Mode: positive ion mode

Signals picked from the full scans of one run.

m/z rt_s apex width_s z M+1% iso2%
367.320 428 1.9e4 3 1 23 -
508.567 428 1.9e4 3 - - -
503.244 428 1.3e4 3 - - -
274.148 428 6.7e3 3 - - -
297.240 428 3.5e3 4 - - -
167.011 428 5.6e3 10 - - -
403.284 429 4.4e4 3 1 21 -
221.120 429 1.3e4 4 2 28 -
487.237 429 7.8e3 2 - - -
184.111 429 6.3e3 4 2 25 -
441.237 429 4.4e3 3 - - -
367.197 429 4.4e3 3 1 23 -
513.295 429 3.9e3 3 - - -
286.681 429 3.4e3 4 2 41 -
294.670 429 3.2e4 3 2 32 -
550.623 429 2.0e4 3 - - -
634.338 429 1.0e4 3 1 31 7
413.221 429 9.5e3 4 1 20 -
311.251 429 9.1e3 3 1 20 -
237.222 429 6.0e3 3 1 17 -
329.268 429 5.4e3 4 1 21 -
588.342 429 4.3e3 3 1 32 -
303.661 429 4.0e3 3 - - -
344.258 429 3.7e3 6 - - -
344.263 430 3.8e3 5 - - -
507.271 431 2.1e4 3 - - -
488.357 431 2.0e4 7 - - -
371.766 431 6.0e3 38 1 19 -
724.525 431 3.8e3 12 - - -
665.470 431 4.8e3 4 - - -
134.117 431 5.8e3 29 - - -
354.287 431 3.8e3 26 - - -
548.295 432 2.9e4 9 1 21 -
564.261 432 1.7e4 8 - - -
582.232 432 3.7e3 9 1 29 44
282.635 432 1.3e4 8 2 33 -
341.178 433 3.5e4 3 1 17 -
359.150 433 9.5e3 3 1 18 -
285.221 433 6.8e3 3 1 18 -
325.200 433 4.7e3 3 1 36 34
828.550 433 5.8e3 5 1 47 -
565.264 433 4.1e3 10 - - -
804.549 433 4.7e4 4 1 38 -
778.535 433 6.3e3 4 1 34 -
889.525 433 4.3e3 4 1 45 -
666.480 433 3.9e3 5 1 36 -
735.415 433 3.6e4 3 1 37 12
502.260 433 6.9e3 4 1 22 -
741.531 433 4.0e3 4 1 58 -
300.289 433 3.8e3 3 - - -
835.663 433 3.5e3 4 1 43 -
802.534 433 3.5e3 4 - - -
294.315 434 4.3e4 3 1 17 -
466.832 434 3.7e4 3 - - -
485.301 434 3.4e4 3 2 47 -
461.234 434 3.1e4 3 1 17 -
522.248 434 2.2e4 4 1 24 38
445.269 434 1.7e4 3 1 20 -
484.250 434 1.2e4 3 - - -
448.319 434 1.0e4 3 - - -
969.594 434 1.0e4 3 1 43 15
488.538 434 6.2e3 2 - - -
567.271 434 5.9e3 5 1 33 -
931.651 434 5.6e3 3 - - -
467.933 434 5.3e3 2 - - -
477.315 434 4.5e3 3 2 54 -
263.237 434 4.1e3 3 - - -
312.326 434 1.1e4 3 1 21 -
534.303 434 8.1e3 4 1 32 -
392.292 434 6.5e3 4 1 23 -
337.271 434 6.0e3 3 - - -
261.646 434 5.1e3 4 - - -
265.166 434 4.6e3 4 2 47 -
603.925 434 3.5e3 4 2 88 -
506.322 434 5.0e3 2 2 55 -
271.616 434 3.6e3 4 2 31 -
508.606 435 5.3e3 2 - - -
381.296 435 3.4e3 4 - - -
532.382 435 5.1e4 84 - - -
209.120 435 1.6e4 3 2 28 -
273.663 435 1.2e4 4 2 43 -
441.780 435 7.5e3 3 2 43 -
733.402 435 6.2e3 3 1 40 -
274.673 435 5.3e3 4 2 32 -
379.283 435 5.5e4 3 1 19 -
401.267 435 3.8e4 3 1 22 4
463.238 435 9.8e3 3 1 24 -
287.236 435 8.2e3 3 - - -
388.391 435 5.5e3 3 - - -
388.395 436 5.5e3 3 1 27 -
445.122 436 4.4e3 2 1 43 -
485.113 436 1.7e4 3 - - -
487.111 436 4.4e3 2 1 31 -
445.117 436 4.1e3 3 1 46 -
496.339 437 6.3e3 4 1 21 -
486.109 437 6.2e3 3 - - -
279.233 437 1.2e4 3 1 18 -
478.387 437 7.5e3 2 1 25 -
317.178 437 4.2e3 3 1 21 -
538.385 438 3.6e3 3 1 26 -
751.413 438 1.4e4 2 1 37 -
504.398 438 3.7e3 3 1 28 -
265.650 439 6.9e3 3 2 30 -
492.572 439 5.9e3 2 - - -
487.246 439 3.4e3 4 - - -
514.327 439 2.7e4 3 1 22 -
413.268 440 5.4e3 7 - - -
189.130 440 4.4e3 3 2 33 -
377.265 440 4.2e4 3 1 18 -
337.274 440 4.0e4 3 1 19 -
263.237 440 3.7e4 3 1 16 -
439.236 440 3.3e4 3 1 22 4
197.118 440 3.3e4 3 2 22 -
355.283 440 2.0e4 3 1 25 -
245.227 440 1.9e4 3 1 18 -
534.391 440 1.3e4 4 1 25 -
374.259 440 6.4e3 3 2 53 -
423.258 440 6.2e3 3 1 34 -
456.225 440 5.0e3 3 1 22 -
206.106 440 3.7e3 3 2 28 -
548.404 440 3.6e3 4 2 58 -
326.305 440 1.1e4 4 - - -
319.193 440 8.5e3 3 1 18 -
536.406 440 7.7e3 3 - - -
427.285 441 1.0e4 3 - - -
279.233 441 8.2e3 1 - - -
340.396 441 3.9e3 4 - - -
344.258 442 6.6e3 5 - - -
340.391 442 3.5e3 4 - - -
344.262 442 6.4e3 3 1 19 -
225.911 443 5.8e3 14 - - -
361.234 443 1.1e4 28 - - -
658.509 443 3.5e3 3 1 40 -
143.959 444 5.7e3 21 - - -
410.762 444 4.1e3 38 - - -
133.064 444 3.5e3 60 - - -
118.122 444 1.1e4 4 - - -
428.335 444 4.5e3 28 1 29 -
751.393 444 1.6e4 3 1 39 15
184.985 444 8.9e3 28 - - -
614.485 444 5.5e3 3 1 37 -
577.520 444 3.8e3 25 - - -
496.339 445 1.6e4 3 1 23 -
217.104 445 5.4e3 20 - - -
478.327 445 4.7e3 9 1 21 -
472.362 445 3.9e3 12 - - -
229.139 445 3.9e3 4 - - -
570.460 446 7.8e3 3 1 31 -
538.384 446 1.5e4 3 1 21 -
560.373 447 5.5e3 3 1 25 -
526.429 447 9.9e3 4 1 26 -
470.421 447 3.6e3 3 - - -
531.387 447 3.5e3 3 - - -
373.210 448 5.4e4 3 1 16 2
311.236 448 3.3e4 3 1 21 -
293.225 448 6.8e3 3 1 26 -
717.414 448 4.0e3 2 1 47 -
518.359 448 4.0e4 3 1 23 4
351.217 448 1.9e4 3 1 30 15
540.340 448 5.6e3 3 1 23 -
435.180 448 8.1e3 4 1 28 -
506.493 449 6.2e3 15 1 31 -
427.306 449 4.5e3 6 - - -
305.245 449 1.5e4 4 - - -
482.406 449 1.1e4 4 1 21 -
480.345 449 1.0e4 4 1 24 -
522.351 449 4.3e3 3 1 24 -
562.426 449 4.0e3 4 - - -
560.408 449 3.9e3 3 1 37 -
744.558 449 3.4e3 18 - - -
443.336 450 9.8e3 3 - - -
491.274 450 7.4e3 4 - - -
438.379 450 6.1e3 3 1 20 -
421.353 450 3.9e3 3 - - -
378.298 450 3.8e3 5 - - -
396.457 450 3.4e3 3 1 31 -
546.485 450 1.2e4 15 1 34 -
377.323 450 4.8e3 3 - - -
332.336 450 1.1e4 2 - - -
338.346 450 9.8e3 2 - - -
280.099 450 7.4e3 4 - - -
310.313 450 5.6e3 4 - - -
256.263 451 1.4e4 4 - - -
399.306 451 6.5e3 3 - - -
215.092 451 3.9e3 84 - - -
583.323 451 2.0e4 11 - - -
508.375 451 8.2e3 4 1 27 -
427.296 451 5.0e3 2 - - -
623.314 451 2.6e4 14 1 24 -
343.286 451 1.3e4 18 1 11 -
639.282 451 4.6e3 10 1 29 -
400.304 451 4.2e3 26 - - -
149.081 451 3.7e3 30 - - -
381.299 452 9.8e3 3 1 24 -
403.282 452 6.7e3 2 1 21 -
762.602 452 4.3e3 12 - - -
342.309 452 3.9e3 12 - - -
182.961 452 3.7e3 61 - - -
584.326 452 5.3e3 11 - - -
293.179 452 4.6e3 3 1 18 -
